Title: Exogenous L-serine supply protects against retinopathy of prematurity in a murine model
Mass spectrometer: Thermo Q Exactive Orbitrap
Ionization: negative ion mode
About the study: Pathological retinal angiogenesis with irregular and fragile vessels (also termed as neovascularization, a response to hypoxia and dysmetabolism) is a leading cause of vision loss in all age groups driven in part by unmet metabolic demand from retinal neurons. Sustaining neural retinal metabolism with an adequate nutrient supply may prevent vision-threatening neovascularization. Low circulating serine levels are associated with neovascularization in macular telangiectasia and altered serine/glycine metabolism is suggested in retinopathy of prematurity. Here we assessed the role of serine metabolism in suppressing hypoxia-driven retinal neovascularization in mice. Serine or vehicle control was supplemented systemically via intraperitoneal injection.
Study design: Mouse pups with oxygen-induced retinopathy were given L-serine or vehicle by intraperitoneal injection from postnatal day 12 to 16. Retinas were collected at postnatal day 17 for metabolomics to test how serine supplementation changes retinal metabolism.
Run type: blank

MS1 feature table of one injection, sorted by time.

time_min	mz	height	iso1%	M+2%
13.14	340.929	9.2e3	-	-
13.14	303.011	7.0e3	-	-
13.14	357.946	6.3e3	-	-
13.14	239.970	5.6e3	-	-
13.14	345.129	5.5e3	-	-
13.14	201.985	5.5e3	-	-
13.14	78.945	5.4e3	-	-
13.16	140.981	1.7e4	-	-
13.16	131.081	1.6e4	-	-
13.16	174.087	1.2e4	-	-
13.16	119.039	6.4e3	-	-
13.16	184.984	6.0e3	-	-
13.16	285.019	5.9e3	-	-
13.16	357.921	5.2e3	-	-
13.18	295.965	2.8e4	-	-
13.18	348.911	1.0e4	-	-
13.18	149.008	9.7e3	-	-
13.18	399.902	6.3e3	-	-
13.18	219.050	6.0e3	-	-
13.18	373.942	5.7e3	-	-
13.18	254.874	5.3e3	-	-
13.18	270.934	5.1e3	-	-
13.20	165.039	3.3e4	-	-
13.20	198.953	6.5e3	-	-
13.23	154.061	2.5e4	-	-
13.23	147.028	1.1e4	-	-
13.23	165.077	5.9e3	-	-
13.25	175.945	1.8e4	-	-
13.25	152.926	1.4e4	-	-
13.25	314.887	6.8e3	-	-
13.25	193.034	6.4e3	-	-
13.25	309.152	5.3e3	-	-
13.25	188.056	5.2e3	-	-
13.25	338.886	5.1e3	-	-
13.27	80.964	2.9e4	-	-
13.27	294.879	1.6e4	-	-
13.27	471.117	1.4e4	-	-
13.27	253.923	1.3e4	-	-
13.27	254.920	9.5e3	-	-
13.30	94.962	2.1e4	-	-
13.30	189.039	1.2e4	-	-
13.30	299.148	9.4e3	-	-
13.30	261.072	8.7e3	-	-
13.30	390.867	8.2e3	-	-
13.30	323.167	7.5e3	-	-
13.30	238.909	6.2e3	-	-
13.30	372.856	6.1e3	-	-
13.32	235.912	1.8e4	-	-
13.32	156.942	1.4e4	-	-
13.32	313.889	1.0e4	-	-
13.32	425.079	9.3e3	-	-
13.32	313.174	6.3e3	-	-
13.32	408.878	5.5e3	-	-
13.32	152.045	5.4e3	-	-
13.34	146.044	1.6e4	-	-
13.34	156.942	1.3e4	-	-
13.34	258.949	1.2e4	-	-
13.34	198.982	8.7e3	-	-
13.34	316.877	7.4e3	-	-
13.34	577.125	6.2e3	-	-
13.39	513.164	2.6e4	-	-
13.39	236.909	1.5e4	-	-
13.39	192.918	1.2e4	-	-
13.39	176.942	1.1e4	-	-
13.39	158.943	1.0e4	-	-
13.39	230.903	8.6e3	-	-
13.39	353.214	5.3e3	-	-
13.46	236.920	1.0e4	-	-
13.46	298.876	5.3e3	-	-
13.48	175.023	2.3e4	-	-
13.48	94.996	2.1e4	-	-
13.48	132.866	1.0e4	-	-
13.48	514.166	8.2e3	-	-
13.48	114.900	8.1e3	-	-
13.48	563.109	7.2e3	-	-
13.48	183.010	7.1e3	-	-
13.48	341.205	6.4e3	-	-
13.48	157.013	6.2e3	-	-
13.48	115.938	5.5e3	-	-
13.50	205.034	1.8e4	-	-
13.50	267.071	1.2e4	-	-
13.50	210.930	8.4e3	-	-
13.50	132.029	7.4e3	-	-
13.55	149.045	9.8e3	-	-
13.57	419.087	1.7e4	30	-
13.57	119.024	8.7e3	-	-
13.57	204.088	6.8e3	-	-
13.57	113.034	6.6e3	-	-
13.57	188.056	6.4e3	-	-
13.57	166.061	5.3e3	-	-
13.59	177.077	1.0e4	-	-
13.59	119.040	6.3e3	-	-
13.59	591.141	5.3e3	-	-
13.62	148.050	2.6e4	-	-
13.62	136.050	2.3e4	-	-
13.62	171.066	2.1e4	-	-
13.62	90.008	1.9e4	-	-
13.62	147.066	1.6e4	-	-
13.62	116.981	1.0e4	-	-
13.62	111.019	8.2e3	-	-
13.62	161.046	7.4e3	-	-
13.62	158.046	7.4e3	-	-
13.62	173.045	7.0e3	-	-
13.62	133.059	5.6e3	-	-
13.62	183.066	5.5e3	-	-
13.62	200.093	5.3e3	-	-
13.64	633.125	2.0e4	25	-
13.64	147.028	1.5e4	-	-
13.64	87.007	9.9e3	-	-
13.64	655.107	8.5e3	-	-
13.64	135.030	7.1e3	-	-
13.66	173.008	1.3e4	-	-
13.66	129.018	1.2e4	-	-
13.66	136.990	5.2e3	-	-
13.69	486.135	8.9e3	-	-
13.69	294.992	7.8e3	-	-
13.69	172.999	7.6e3	-	-
13.69	235.169	5.8e3	-	-
13.69	684.255	5.2e3	-	-
13.71	214.938	1.0e4	-	-
13.73	172.915	1.3e4	-	-
13.73	134.071	5.1e3	-	-
13.76	193.022	1.3e4	-	-
13.76	183.010	6.1e3	-	-
13.76	179.054	5.9e3	-	-
13.76	101.023	5.6e3	-	-
13.78	149.045	1.3e4	-	-
13.78	175.061	1.2e4	-	-
13.78	205.070	7.8e3	-	-
13.78	134.863	6.7e3	-	-
13.78	177.039	6.6e3	-	-
13.78	93.008	5.8e3	-	-
13.78	152.045	5.5e3	-	-
13.78	99.019	5.3e3	-	-
13.80	224.914	8.7e3	-	-
13.83	156.943	2.7e4	-	-
13.83	442.016	2.6e4	-	-
13.83	274.905	1.3e4	-	-
13.83	118.992	7.6e3	-	-
13.83	296.887	5.8e3	-	-
13.85	120.019	2.3e4	-	-
13.85	327.190	6.4e3	-	-
13.85	191.066	6.1e3	-	-
13.87	241.058	1.0e4	-	-
13.87	221.059	8.0e3	-	-
13.87	191.067	7.3e3	-	-
13.87	78.385	6.9e3	-	-
13.89	117.018	1.3e4	-	-
13.89	134.046	7.5e3	-	-
13.89	191.055	5.6e3	-	-
13.94	175.061	1.1e4	-	-
13.96	187.107	1.3e4	-	-
13.96	149.045	7.4e3	-	-
13.96	84.703	6.5e3	-	-
13.96	221.936	5.3e3	-	-
14.01	109.990	5.5e3	-	-
14.03	94.963	2.4e4	-	-
14.03	94.996	1.8e4	-	-
14.03	172.999	9.0e3	-	-
14.03	96.008	7.4e3	-	-
14.03	119.040	5.2e3	-	-
14.05	134.046	1.0e4	-	-
14.05	149.045	7.0e3	-	-
14.08	203.018	6.9e3	-	-
14.10	147.028	1.3e4	-	-
14.10	284.055	8.2e3	-	-
14.12	124.006	7.1e3	-	-
14.12	76.981	7.1e3	-	-
14.12	78.384	6.7e3	-	-
14.15	84.704	6.7e3	-	-
14.15	336.879	5.2e3	-	-
14.17	94.996	2.6e4	-	-
14.17	172.997	1.3e4	-	-
14.17	330.862	6.1e3	-	-
14.22	134.046	1.6e4	-	-
14.24	131.035	1.9e4	-	-
14.24	236.920	1.1e4	-	-
14.31	256.894	1.6e4	-	-
14.33	94.962	2.4e4	-	-
14.33	172.915	1.5e4	-	-
14.33	154.911	8.0e3	-	-
14.33	118.992	7.7e3	-	-
14.33	76.956	7.1e3	-	-
14.33	514.166	5.7e3	-	-
14.36	313.930	1.5e4	-	-
14.36	283.030	6.8e3	-	-
14.36	121.020	6.0e3	-	-
14.38	235.952	1.9e4	-	-
14.42	286.911	8.6e3	-	-
14.42	196.053	5.6e3	-	-
14.47	258.902	7.6e3	-	-
14.47	154.981	7.5e3	-	-
14.56	172.915	1.8e4	-	-
14.56	76.956	7.0e3	-	-
14.63	196.927	2.0e4	-	-
14.68	216.920	9.8e3	-	-
14.70	172.915	1.8e4	-	-
14.70	102.055	7.0e3	-	-
14.72	94.963	2.7e4	-	-
14.72	118.992	8.3e3	-	-
